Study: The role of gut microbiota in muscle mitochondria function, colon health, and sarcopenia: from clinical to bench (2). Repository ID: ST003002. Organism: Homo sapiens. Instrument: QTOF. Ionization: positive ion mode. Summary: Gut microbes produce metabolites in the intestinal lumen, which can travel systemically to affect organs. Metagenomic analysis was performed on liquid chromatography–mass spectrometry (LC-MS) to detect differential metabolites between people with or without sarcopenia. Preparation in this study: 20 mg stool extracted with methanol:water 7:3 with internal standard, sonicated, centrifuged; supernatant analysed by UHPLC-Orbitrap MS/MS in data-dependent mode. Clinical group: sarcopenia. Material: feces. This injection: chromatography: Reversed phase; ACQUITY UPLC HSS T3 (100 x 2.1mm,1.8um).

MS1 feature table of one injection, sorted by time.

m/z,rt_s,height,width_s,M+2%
230.1,59,2.4e2,3,-
106.0,59,1.2e3,7,-
330.0,59,1.1e3,6,-
61.0,59,1.0e3,11,-
114.1,59,9.5e2,3,-
242.2,59,6.6e2,2,-
55.1,59,6.2e2,3,-
176.1,59,5.4e2,4,-
142.1,59,5.3e2,2,-
144.1,59,5.3e2,2,-
102.0,59,4.3e2,11,-
250.0,59,4.1e2,4,-
239.1,59,3.0e2,4,-
259.1,60,1.2e3,3,-
197.1,60,1.1e3,3,-
210.0,60,7.5e2,10,-
271.0,60,6.4e2,9,-
223.1,60,3.4e2,5,-
288.2,60,9.0e2,2,-
137.1,61,1.8e3,2,-
150.1,61,9.0e2,3,-
186.1,61,8.9e2,8,-
260.2,61,6.6e2,10,-
176.1,61,4.2e2,5,-
149.1,61,2.0e3,2,-
167.1,62,2.1e3,4,-
69.1,62,1.1e3,4,-
103.1,62,7.4e2,2,-
141.1,62,1.1e3,3,-
152.1,62,9.7e2,3,-
209.1,62,3.7e2,6,-
98.5,63,5.2e2,6,-
99.1,63,1.2e3,3,-
374.2,63,4.5e2,7,-
347.2,63,4.1e2,3,-
491.2,64,2.3e3,3,-
206.1,64,6.0e2,6,-
331.2,64,5.6e2,12,-
124.1,64,2.4e3,3,-
187.2,64,1.7e3,3,-
105.1,65,2.4e2,3,-
185.1,65,1.3e3,3,-
83.1,65,5.7e2,6,-
68.1,65,4.7e2,5,-
212.1,66,2.0e3,1,-
165.1,66,2.0e3,3,-
100.1,66,1.3e3,4,-
173.2,66,4.5e2,4,-
189.1,66,2.2e3,5,-
227.1,66,1.8e3,2,-
193.1,66,3.0e2,3,-
220.1,67,2.0e3,2,-
175.1,67,1.3e3,2,-
118.1,67,1.2e3,3,-
56.1,67,1.1e3,2,-
317.2,67,8.5e2,4,-
311.2,67,5.7e2,4,-
110.1,67,4.8e2,5,-
114.1,67,4.3e2,3,-
192.1,67,2.9e2,2,-
203.1,67,2.2e3,4,-
204.1,67,2.2e3,3,-
70.1,67,2.1e3,4,-
241.1,67,1.9e3,3,-
266.2,67,1.8e3,3,-
188.1,67,1.7e3,3,-
262.1,67,1.3e3,3,-
233.1,67,1.3e3,2,-
155.1,67,1.3e3,3,-
180.1,67,1.2e3,2,-
389.2,67,1.2e3,3,-
116.1,67,1.1e3,4,-
228.1,67,1.1e3,3,-
332.2,67,1.0e3,2,-
175.0,67,8.9e2,3,-
119.0,67,8.4e2,3,-
152.1,67,8.4e2,3,-
318.1,67,7.7e2,2,-
252.2,67,7.5e2,2,-
359.3,67,7.5e2,3,-
241.2,67,7.5e2,3,-
225.1,67,6.9e2,4,-
294.2,67,6.6e2,2,-
260.2,67,6.6e2,4,-
211.1,67,6.5e2,3,-
344.2,67,6.3e2,3,-
144.1,67,5.5e2,8,-
119.0,67,5.5e2,2,-
181.1,67,4.8e2,3,-
199.1,67,4.7e2,4,-
213.1,67,4.6e2,5,-
359.2,67,4.6e2,8,-
239.1,67,4.4e2,3,-
78.0,67,4.3e2,3,-
346.2,67,3.5e2,3,-
171.1,67,3.4e2,2,-
318.2,67,3.4e2,2,-
223.1,67,3.3e2,4,-
290.1,67,3.3e2,3,-
198.1,67,3.2e2,6,-
286.2,67,2.9e2,2,-
200.1,68,2.2e3,4,-
268.1,68,1.4e3,2,-
288.2,68,1.1e3,4,-
164.1,68,1.0e3,2,-
236.1,68,8.9e2,3,-
289.1,68,8.9e2,3,-
204.1,68,6.5e2,5,-
255.1,68,6.5e2,4,-
188.2,68,6.2e2,5,-
273.1,68,4.7e2,2,-
266.1,68,4.6e2,2,-
244.1,68,4.4e2,5,-
282.1,68,4.2e2,2,-
375.2,68,4.1e2,3,-
283.1,68,3.3e2,2,-
347.2,68,2.7e2,2,-
262.2,68,1.5e3,4,-
157.0,68,1.3e3,2,-
345.2,68,6.9e2,5,-
269.2,68,6.5e2,3,-
201.1,68,4.5e2,14,-
237.1,68,4.5e2,4,-
115.1,68,4.3e2,2,-
311.1,68,4.1e2,2,-
275.2,68,3.8e2,2,-
222.1,68,3.3e2,4,-
233.1,69,1.9e3,2,-
166.1,69,1.7e3,3,-
197.1,69,1.2e3,3,-
113.0,69,9.2e2,2,-
143.1,69,8.5e2,5,-
324.2,69,8.0e2,4,-
164.1,69,7.4e2,6,-
148.1,69,7.1e2,5,-
211.1,69,6.9e2,6,-
375.2,69,5.7e2,9,-
314.2,69,5.0e2,3,-
141.1,69,4.3e2,3,-
276.1,69,4.3e2,6,-
278.1,69,4.1e2,3,-
316.1,69,3.8e2,2,-
263.1,69,3.0e2,2,-
73.1,69,2.8e2,3,-
205.0,69,1.8e3,4,-
193.0,69,1.3e3,25,-
229.1,69,1.2e3,4,-
118.1,69,9.3e2,3,-
237.1,69,8.8e2,3,-
180.1,69,8.3e2,3,-
376.0,69,8.1e2,5,-
147.1,69,7.5e2,13,-
172.1,69,6.6e2,3,-
211.1,69,3.9e2,2,-
326.1,69,3.6e2,5,-
417.2,69,3.1e2,3,-
252.0,70,2.1e3,29,-
247.1,70,1.8e3,4,-
157.0,70,1.5e3,4,-
261.1,70,1.2e3,4,-
392.0,70,6.7e2,5,-
77.0,70,6.2e2,3,-
232.0,70,5.4e2,11,-
322.2,70,2.8e2,3,-
170.1,70,2.1e3,3,-
158.1,70,3.2e2,4,-
74.1,71,1.0e3,5,-
370.1,71,5.4e2,4,-
339.1,71,3.6e2,2,-
103.1,71,2.1e3,5,-
248.1,71,8.3e2,7,-
181.1,71,8.0e2,7,-
376.1,71,7.8e2,4,-
151.1,71,6.2e2,5,-
361.2,71,5.5e2,3,-
272.1,71,4.6e2,2,-
192.0,71,4.0e2,2,-
432.2,72,1.7e3,2,-
214.1,72,1.7e3,4,-
305.1,72,1.6e3,4,-
379.2,72,1.1e3,3,-
308.1,72,9.7e2,6,-
447.2,72,9.4e2,2,-
246.0,72,7.8e2,3,-
323.0,72,4.6e2,5,-
158.1,72,4.3e2,7,-
364.1,72,4.0e2,2,-
176.1,72,1.0e3,4,-
163.1,72,3.0e2,5,-
253.1,73,4.5e2,8,-
359.3,73,4.2e2,3,-
292.1,73,1.1e3,5,-
276.2,73,4.2e2,9,-
245.2,74,5.0e2,7,-
345.2,74,4.3e2,5,-
271.1,74,3.7e2,2,-
236.0,74,7.9e2,4,-
149.0,74,6.1e2,3,-
221.1,74,4.4e2,9,-
107.1,74,4.2e2,9,-
417.2,74,4.0e2,3,-
140.1,74,3.7e2,4,-
243.1,74,3.6e2,5,-
163.1,75,5.2e2,4,-
287.1,75,4.9e2,5,-
202.0,75,4.9e2,2,-
175.1,75,4.7e2,10,-
346.2,75,4.5e2,7,-
288.2,75,4.2e2,7,-
205.1,75,3.3e2,3,-
213.1,75,2.8e2,3,-
94.1,75,2.0e3,18,-
252.1,75,7.4e2,5,-
174.1,75,5.8e2,5,-
84.1,76,1.6e3,9,-
91.0,76,7.6e2,4,-
151.1,76,6.4e2,5,-
170.1,76,5.9e2,4,-
264.1,76,5.2e2,2,-
235.0,76,3.7e2,2,-
240.1,76,3.3e2,11,-
283.1,76,2.9e2,3,-
173.1,76,1.1e3,2,-
128.1,76,7.0e2,7,-
196.1,76,6.6e2,11,-
222.1,76,5.6e2,6,-
251.1,76,5.1e2,4,-
318.2,76,4.6e2,7,-
192.1,76,3.9e2,6,-
167.1,76,3.0e2,5,-
213.1,76,2.9e2,3,-
340.2,76,2.9e2,5,-
410.2,77,7.2e2,3,-
267.1,77,5.5e2,5,-
204.0,77,5.1e2,5,-
163.1,77,4.3e2,7,-
51.5,77,3.8e2,10,-
375.2,77,3.7e2,2,-
204.1,77,3.3e2,4,-
155.0,77,2.9e2,3,-
138.0,77,1.7e3,4,-
186.0,77,1.1e3,4,-
154.1,77,8.7e2,2,-
559.1,77,8.4e2,2,-
105.0,77,5.4e2,32,-
234.1,77,3.6e2,4,-
264.1,78,1.8e3,4,-
91.1,78,1.2e3,5,-
70.1,78,1.1e3,6,-
256.2,78,6.5e2,5,-
367.1,78,5.8e2,3,-
198.1,78,3.2e2,2,-
77.0,78,2.2e3,7,-
93.1,78,1.3e3,7,-
110.0,78,8.0e2,4,-
111.0,78,7.8e2,5,-
195.1,78,7.2e2,6,-
255.2,78,6.3e2,5,-
113.0,78,6.1e2,4,-
267.1,78,5.9e2,7,-
210.0,78,5.8e2,15,-
241.2,78,4.8e2,5,-
105.0,78,4.3e2,4,-
69.0,78,3.8e2,5,-
82.0,78,3.8e2,5,-
280.2,79,2.2e3,5,-
225.1,79,5.6e2,13,-
185.1,79,2.4e3,3,-
257.1,79,9.0e2,4,-
306.1,79,5.2e2,4,-
125.1,79,5.2e2,10,-
156.1,80,2.0e3,5,-
83.0,80,1.6e3,69,-
154.1,80,1.1e3,6,-
239.1,80,5.3e2,9,-
71.0,80,5.2e2,11,-
214.1,80,4.3e2,23,-
140.1,80,4.1e2,5,-
85.0,80,3.0e2,6,-
198.1,80,2.4e3,6,12
84.1,80,1.1e3,8,-
189.1,80,7.9e2,4,-
127.1,80,5.3e2,4,-
157.1,81,1.7e3,4,-
212.1,81,7.5e2,10,-
174.1,81,7.1e2,4,-
242.1,81,4.0e2,9,-
201.1,81,3.7e2,7,-
317.2,81,3.3e2,5,-
142.1,81,2.0e3,2,-
141.0,81,9.6e2,16,-
71.0,81,7.1e2,15,-
115.1,81,4.3e2,4,-
98.1,81,3.8e2,3,-
331.9,81,3.7e2,13,-
208.1,81,2.8e2,4,-
193.1,82,1.2e3,8,-
230.1,82,1.2e3,5,-
131.9,82,1.1e3,2,-
229.2,83,6.5e2,7,-
128.1,83,6.0e2,3,-
191.0,83,4.5e2,41,-
199.1,83,4.3e2,4,-
213.1,83,3.0e2,6,-
251.1,83,2.8e2,4,-
158.1,83,2.4e2,2,-
142.1,83,2.3e3,4,-
229.1,83,1.1e3,4,-
494.2,83,6.9e2,6,-
300.1,83,6.6e2,8,-
178.0,83,4.0e2,14,-
191.1,83,3.6e2,2,-
126.1,84,6.3e2,5,-
210.1,84,4.6e2,8,-
123.0,84,3.6e2,7,-
210.1,84,3.6e2,2,-
258.1,84,3.6e2,2,-
61.5,84,3.3e2,26,-
223.1,84,2.5e2,3,-
187.2,84,1.5e3,6,-
101.0,84,8.1e2,8,-
171.0,84,6.8e2,5,-
151.1,84,6.4e2,5,-
61.0,84,4.4e2,13,-
272.1,84,3.8e2,3,-
390.2,85,2.1e3,3,-
182.1,85,1.3e3,3,-
267.1,85,3.4e2,3,-
253.1,85,1.7e3,5,-
153.1,85,1.6e3,7,-
182.1,85,1.5e3,5,-
411.2,85,9.4e2,5,-
154.1,85,7.9e2,2,-
150.1,85,4.1e2,10,-
127.1,85,3.9e2,3,-
188.1,85,3.9e2,4,-
113.1,85,3.0e2,6,-
291.0,86,1.6e3,5,-
168.1,86,8.3e2,13,-
119.0,86,5.4e2,5,-
193.1,86,5.4e2,13,-
397.2,86,4.3e2,4,-
527.2,86,7.8e2,5,-
469.2,86,6.3e2,3,-
224.1,86,4.5e2,6,-
159.0,87,6.8e2,5,-
101.0,87,5.9e2,4,-
375.2,87,4.0e2,6,-
392.2,87,3.4e2,2,-
190.0,87,3.1e2,9,-
239.1,88,1.3e3,7,-
71.0,88,7.2e2,6,-
110.0,88,6.4e2,9,-
157.1,88,3.8e2,3,-
259.2,88,2.3e3,2,-
183.1,88,1.6e3,2,-
140.1,88,1.4e3,6,-
150.1,88,1.1e3,4,-
128.1,88,4.9e2,17,-
171.0,89,1.4e3,9,-
115.1,89,3.9e2,5,-
273.1,89,3.2e2,5,-
306.1,89,2.8e2,2,-
188.1,89,1.2e3,7,-
290.1,89,1.0e3,4,-
135.0,89,7.7e2,5,-
195.1,89,2.9e2,5,-
219.1,89,2.6e2,3,-
112.1,90,2.2e3,4,-
268.1,90,1.9e3,5,-
230.1,90,3.5e2,11,-
53.0,90,6.6e2,35,-
129.0,90,5.7e2,12,-
306.1,90,5.3e2,5,-
225.2,90,3.7e2,3,-
254.2,90,3.7e2,4,-
174.1,91,1.0e3,7,-
258.1,91,5.6e2,8,-
107.0,91,4.7e2,6,-
280.2,91,8.7e2,9,-
143.0,91,7.8e2,7,-
126.0,91,5.9e2,70,-
158.0,91,3.2e2,5,-
231.1,92,1.1e3,9,-
269.1,92,3.4e2,5,-
85.0,92,3.0e2,4,-
190.9,92,1.9e3,5,-
159.1,92,9.1e2,7,-
245.2,92,8.6e2,6,-
184.1,92,7.3e2,3,-
101.0,92,6.3e2,10,-
247.0,92,4.4e2,4,-
181.1,93,1.5e3,7,-
273.1,93,7.9e2,4,-
198.1,93,4.7e2,7,-
302.2,93,4.1e2,4,-
284.0,93,3.7e2,2,-
345.2,93,3.4e2,5,-
271.1,93,3.3e2,4,-
146.1,93,1.7e3,6,-
